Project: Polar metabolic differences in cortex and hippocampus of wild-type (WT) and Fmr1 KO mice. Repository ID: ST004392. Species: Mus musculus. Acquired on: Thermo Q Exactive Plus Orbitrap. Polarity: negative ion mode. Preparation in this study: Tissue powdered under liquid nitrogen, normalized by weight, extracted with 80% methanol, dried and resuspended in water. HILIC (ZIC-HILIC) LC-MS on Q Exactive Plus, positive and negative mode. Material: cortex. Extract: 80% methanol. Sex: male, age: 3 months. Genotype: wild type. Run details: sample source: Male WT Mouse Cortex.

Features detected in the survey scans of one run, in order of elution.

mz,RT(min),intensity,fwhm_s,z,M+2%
79.962,9.82,7.7e4,17,-,-
534.805,9.82,6.1e4,11,-,-
214.882,9.82,5.9e4,13,-,-
177.012,9.82,5.5e4,11,-,-
586.855,9.82,5.2e4,9,-,-
195.034,9.82,4.1e4,7,-,-
426.819,9.82,3.9e4,7,-,-
428.846,9.82,3.6e4,10,-,-
634.746,9.83,5.2e4,11,-,-
641.008,9.83,3.9e4,16,-,-
414.869,9.83,3.6e4,11,-,-
133.007,9.85,2.8e5,13,-,-
261.038,9.85,1.1e5,15,-,-
387.118,9.85,6.4e4,19,1,-
258.182,9.85,4.1e4,16,-,-
380.945,9.85,3.7e4,14,-,-
543.031,9.85,5.1e4,17,-,-
130.086,9.87,3.9e5,120,-,-
96.959,9.87,1.7e5,10,-,-
610.800,9.87,1.7e5,11,1,-
436.828,9.87,1.2e5,15,-,-
194.938,9.87,1.2e5,6,-,-
133.022,9.87,7.5e4,6,-,-
133.023,9.87,7.1e4,7,-,-
652.756,9.87,5.9e4,13,-,-
264.952,9.87,5.7e4,4,-,-
554.779,9.87,5.1e4,16,-,-
107.049,9.87,5.0e4,11,-,-
222.022,9.87,4.4e4,3,-,-
388.891,9.87,4.3e4,11,-,-
435.119,9.88,3.9e5,21,-,-
478.922,9.88,4.6e4,14,-,-
133.029,9.90,1.6e5,6,-,-
74.023,9.90,1.1e5,134,-,-
133.063,9.90,1.0e5,19,-,-
164.115,9.90,3.8e4,6,-,-
274.025,9.92,3.2e5,13,-,-
114.018,9.92,1.7e5,4,-,-
221.984,9.92,1.2e5,4,-,-
171.006,9.92,1.2e5,6,-,-
